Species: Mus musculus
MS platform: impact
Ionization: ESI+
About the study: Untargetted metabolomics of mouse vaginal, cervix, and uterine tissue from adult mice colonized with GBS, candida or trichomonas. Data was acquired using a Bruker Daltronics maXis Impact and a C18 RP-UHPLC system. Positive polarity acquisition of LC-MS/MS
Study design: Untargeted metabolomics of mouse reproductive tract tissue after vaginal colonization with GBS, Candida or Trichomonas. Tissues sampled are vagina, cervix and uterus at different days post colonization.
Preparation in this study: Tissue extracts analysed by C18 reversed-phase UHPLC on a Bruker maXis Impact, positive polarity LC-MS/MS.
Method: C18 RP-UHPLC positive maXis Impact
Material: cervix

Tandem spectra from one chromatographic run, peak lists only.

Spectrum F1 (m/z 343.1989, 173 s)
m/z 102.091:12 123.117:21 143.093:12 145.049:56 146.053:6 202.107:100 203.109:10 228.123:10 243.146:12 331.219:5

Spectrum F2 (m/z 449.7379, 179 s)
m/z 70.066:9 110.069:5 120.080:100 121.083:11 147.111:6 171.113:7 175.109:5 181.098:7 191.116:13 207.113:12 217.131:5 219.114:5 248.162:18 282.142:8 349.207:8 428.247:4 446.261:12 447.184:10

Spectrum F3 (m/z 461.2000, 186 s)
m/z 246.132:2 459.183:11 461.199:100

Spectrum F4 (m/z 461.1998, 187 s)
m/z 129.101:1 459.099:1 459.184:32 461.199:100

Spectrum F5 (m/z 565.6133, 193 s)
m/z 84.046:9 84.082:22 86.098:17 102.053:10 129.104:100 136.077:13 159.094:14 185.094:12 213.088:20 226.120:24 240.139:20 244.132:17 262.142:12 409.207:20 472.230:9 565.618:13

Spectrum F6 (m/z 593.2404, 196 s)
m/z 417.176:4 590.327:5 593.243:100

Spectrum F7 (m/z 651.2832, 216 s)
m/z 129.102:11 649.267:27 651.286:100

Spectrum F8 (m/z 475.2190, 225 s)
m/z 102.092:46 103.094:4 123.118:10 128.109:8 373.183:4 403.194:7 473.207:4 473.294:16 475.218:100

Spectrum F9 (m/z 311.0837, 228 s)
m/z 92.050:14 108.045:30 125.058:2 141.054:2 154.063:10 155.070:9 156.012:44 156.078:100 157.017:3 157.082:7 158.008:2 173.059:5 218.024:8 230.084:4 236.035:2 245.105:13 246.108:2 311.083:18

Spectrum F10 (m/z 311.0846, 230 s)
m/z 92.051:21 108.045:36 109.048:2 110.061:3 125.060:3 127.051:3 141.055:4 154.063:10 155.070:7 156.013:39 156.078:100 157.016:3 157.081:7 173.061:7 218.025:8 230.083:4 245.106:11 311.085:19

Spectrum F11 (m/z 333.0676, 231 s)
m/z 92.049:4 108.046:10 145.054:3 156.013:10 156.078:10 177.051:5 214.089:6 312.092:4 331.220:5 333.068:100

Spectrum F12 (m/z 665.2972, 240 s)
m/z 84.082:6 120.080:12 129.101:13 491.216:5 622.031:10 665.302:100

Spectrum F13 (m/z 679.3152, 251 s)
m/z 120.085:2 489.230:3 679.317:100

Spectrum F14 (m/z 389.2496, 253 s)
m/z 202.109:5 368.883:6 387.236:14 389.251:100

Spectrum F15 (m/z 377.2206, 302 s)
m/z 102.089:5 284.185:3 302.196:3 375.207:10 377.221:100

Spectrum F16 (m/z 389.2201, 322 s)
m/z 133.063:3 389.221:100

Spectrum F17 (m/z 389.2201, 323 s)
m/z 370.882:2 389.219:100

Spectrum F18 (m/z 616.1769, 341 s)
m/z 437.195:1 498.153:1 555.169:2 557.165:27 558.098:1 558.167:11 559.171:3 614.182:8 616.178:100

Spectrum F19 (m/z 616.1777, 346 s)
m/z 498.149:1 543.148:1 555.169:2 556.172:1 557.164:32 558.167:13 559.168:2 614.182:7 616.177:100

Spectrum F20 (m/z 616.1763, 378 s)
m/z 184.073:4 527.208:2 555.161:2 557.101:2 557.163:31 558.165:12 559.169:2 572.151:2 573.151:3 614.177:12 616.177:100

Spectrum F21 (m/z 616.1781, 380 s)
m/z 540.016:2 555.162:2 557.163:26 558.166:13 614.181:8 616.177:100

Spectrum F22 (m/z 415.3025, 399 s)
m/z 86.095:3 163.016:6 319.188:4 337.206:31 338.207:10 355.214:7 359.253:3 415.304:100

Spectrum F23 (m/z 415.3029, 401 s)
m/z 319.198:4 337.207:20 338.210:6 355.217:5 356.214:4 415.302:100

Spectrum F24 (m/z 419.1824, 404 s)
m/z 141.087:4 146.981:9 221.056:7 286.112:5 321.142:19 341.178:7 359.186:13 369.197:5 416.309:6 417.311:3 419.181:100

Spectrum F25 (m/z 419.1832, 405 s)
m/z 146.982:16 221.054:6 285.112:4 321.143:23 341.183:11 343.196:5 359.190:7 360.195:6 419.183:100

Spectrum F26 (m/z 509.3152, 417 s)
m/z 184.075:4 339.283:4 507.302:14 509.313:100

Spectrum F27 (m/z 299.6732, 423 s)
m/z 86.098:15 104.108:49 112.990:26 124.998:24 130.999:17 136.931:23 149.011:21 154.938:22 162.947:13 167.043:13 172.950:14 180.956:19 184.073:100 190.964:22 198.965:25 216.976:20 228.977:26 258.041:18

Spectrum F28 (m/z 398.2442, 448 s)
m/z 131.086:4 163.015:6 184.073:4 331.217:3 337.204:6 339.217:6 398.245:100

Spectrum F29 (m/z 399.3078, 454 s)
m/z 184.068:2 337.208:2 339.223:2 399.308:100

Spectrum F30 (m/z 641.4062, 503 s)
m/z 184.073:2 557.359:2 638.379:2 639.395:14 641.409:100

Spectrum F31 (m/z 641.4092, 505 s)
m/z 184.071:2 638.374:2 639.388:16 641.409:100

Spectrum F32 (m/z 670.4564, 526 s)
m/z 184.074:7 226.947:8 311.264:7 670.456:100

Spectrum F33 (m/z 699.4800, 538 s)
m/z 86.097:8 164.006:5 184.072:100 226.953:10 337.274:9 339.289:12 633.146:6 655.132:8 664.452:7 664.938:4 697.472:5 699.479:72

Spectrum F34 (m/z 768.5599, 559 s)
m/z 86.097:5 109.101:3 125.000:4 146.980:19 164.008:6 184.073:100 185.072:6 226.954:6 239.239:4 279.273:4 313.273:5 625.518:6 627.534:54 628.538:26 629.542:8 707.493:14 708.503:8 766.571:13

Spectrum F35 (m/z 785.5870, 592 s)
m/z 86.096:2 146.980:14 184.072:100 185.075:6 577.511:3 598.488:2 599.494:6 723.492:8 724.496:2 781.552:2 782.563:12 783.569:6 785.587:3

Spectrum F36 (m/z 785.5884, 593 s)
m/z 86.096:2 146.981:12 184.072:100 185.075:5 577.518:3 599.498:6 723.491:6 782.562:11 783.567:5 785.590:3

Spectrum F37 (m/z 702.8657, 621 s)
m/z 158.963:24 184.071:7 197.976:6 216.921:6 218.920:6 226.951:100 227.955:5 265.961:9 294.937:7 362.922:10 430.914:6 698.990:6 699.503:10 699.990:5

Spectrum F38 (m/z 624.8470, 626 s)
m/z 90.977:8 158.963:22 216.921:27 218.919:13 226.951:47 265.961:6 352.806:3 352.896:4 540.008:7 558.014:4 621.415:3 622.027:100 623.035:24

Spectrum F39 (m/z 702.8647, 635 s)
m/z 90.977:10 129.986:3 158.963:19 216.921:3 226.951:100 228.956:3 265.959:6 362.928:11 430.914:4

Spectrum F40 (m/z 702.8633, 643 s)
m/z 90.976:8 129.986:4 158.962:22 184.073:3 216.922:5 218.920:2 226.912:3 226.950:100 227.957:3 265.964:9 294.939:6 362.924:11 363.924:3 430.910:7

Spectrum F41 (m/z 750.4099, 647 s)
m/z 129.985:2 158.963:4 216.921:5 226.950:14 709.380:100 710.385:47 711.381:53 712.383:17 713.388:5 750.405:2

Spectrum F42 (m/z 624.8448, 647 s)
m/z 90.978:10 129.986:7 158.963:28 216.922:62 218.919:13 226.951:72 265.963:10 294.940:5 352.898:9 362.925:4 540.002:16 621.422:6 622.026:100 623.025:20

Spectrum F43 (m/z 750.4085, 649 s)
m/z 158.964:3 216.921:3 226.952:7 265.963:3 709.381:100 710.385:42 711.380:48 712.383:14 713.377:3 750.405:2

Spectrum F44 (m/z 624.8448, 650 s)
m/z 90.976:10 129.987:6 158.962:33 216.922:33 218.919:7 226.950:63 265.955:5 352.898:5 420.878:5 540.009:10 560.493:7 621.420:4 621.908:4 622.029:100 622.970:4 623.031:13

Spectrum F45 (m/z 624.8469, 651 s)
m/z 90.977:13 129.988:11 158.962:34 197.974:5 216.922:44 218.918:15 226.949:68 227.958:6 265.964:10 352.897:8 413.971:5 455.992:5 475.990:6 540.005:11 560.508:22 561.509:6 622.027:100 623.029:17

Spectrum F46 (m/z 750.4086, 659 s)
m/z 90.977:10 158.963:12 184.071:5 216.922:23 218.916:7 226.950:32 265.962:14 361.270:5 362.929:6 385.270:7 420.888:6 709.382:100 710.385:45 711.378:53 712.389:21 713.384:4 747.502:5

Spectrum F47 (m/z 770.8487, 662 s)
m/z 90.976:9 129.986:3 158.963:18 226.950:100 227.952:4 228.952:2 265.960:10 294.939:9 362.923:20 430.913:11 498.896:3 627.533:3

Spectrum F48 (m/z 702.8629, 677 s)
m/z 90.976:9 129.986:3 158.964:24 226.950:100 227.957:3 265.960:7 294.939:5 362.924:12 430.914:6

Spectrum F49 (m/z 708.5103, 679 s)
m/z 129.987:11 158.964:15 197.976:8 226.950:30 265.960:19 439.201:9 495.264:78 496.268:20 551.329:89 552.330:34 553.327:9 607.392:100 608.395:42 663.453:81 664.456:43 665.463:9 705.576:9 706.585:7

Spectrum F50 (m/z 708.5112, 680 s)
m/z 158.961:10 216.920:4 226.950:21 265.964:13 439.200:7 495.266:63 496.271:19 497.281:4 551.327:80 552.328:33 553.334:6 607.392:100 608.392:50 609.397:7 663.452:86 664.455:40 665.458:8 708.513:5

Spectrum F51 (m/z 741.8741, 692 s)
m/z 90.978:9 129.986:28 158.963:37 184.077:6 197.973:21 200.953:9 226.951:90 227.953:7 265.960:100 266.971:7 362.925:7 401.933:20 430.911:7 469.920:6 599.494:10

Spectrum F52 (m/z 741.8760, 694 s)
m/z 129.988:21 158.962:33 197.972:8 226.903:5 226.950:71 265.960:100 266.967:8 294.935:8 333.949:8 362.923:13 401.937:8 430.912:7 469.927:12 599.508:11

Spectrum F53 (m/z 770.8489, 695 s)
m/z 90.975:2 129.986:3 158.963:12 197.972:2 226.950:100 227.953:4 265.961:7 294.935:5 362.924:26 363.929:3 430.911:12

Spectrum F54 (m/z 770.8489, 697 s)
m/z 90.977:5 129.985:3 158.962:22 226.950:100 227.952:5 265.959:7 294.937:7 362.925:20 430.912:13

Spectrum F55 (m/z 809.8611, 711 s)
m/z 129.987:9 158.965:21 184.074:4 197.972:8 226.950:98 265.960:100 266.963:11 294.938:5 333.945:5 362.919:15 401.937:26 430.915:12 469.924:11 470.927:5

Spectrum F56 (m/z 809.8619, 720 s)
m/z 90.978:5 129.985:8 146.982:11 158.964:19 184.073:8 197.974:8 218.917:6 226.949:76 265.916:6 265.960:100 266.958:7 333.941:8 362.928:18 401.936:15 430.912:18 469.926:14 747.485:8 806.573:8

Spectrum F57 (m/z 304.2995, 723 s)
m/z 80.050:11 304.299:100

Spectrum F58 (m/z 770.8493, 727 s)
m/z 90.977:9 158.964:19 164.008:9 184.073:5 226.950:100 227.953:6 265.963:3 294.938:10 362.925:23 385.278:3 430.917:17 498.908:4 626.518:7 627.529:5 629.487:6 629.559:3 630.550:3 727.470:13

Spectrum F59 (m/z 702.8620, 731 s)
m/z 90.976:7 158.963:24 184.073:2 226.950:100 227.954:4 294.937:5 362.925:16 430.912:7

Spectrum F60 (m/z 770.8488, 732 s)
m/z 90.976:4 146.980:3 158.963:15 184.072:3 226.950:100 227.953:3 294.937:8 362.924:26 363.927:2 430.914:16 498.903:3 709.513:4 710.520:2 768.581:3

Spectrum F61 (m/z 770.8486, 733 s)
m/z 83.086:2 90.975:5 146.981:7 158.963:19 184.071:10 216.921:4 226.950:100 227.953:6 294.936:5 296.864:3 362.925:17 430.914:10 563.541:3 564.544:2 629.489:3 709.515:8 710.513:4 768.588:8
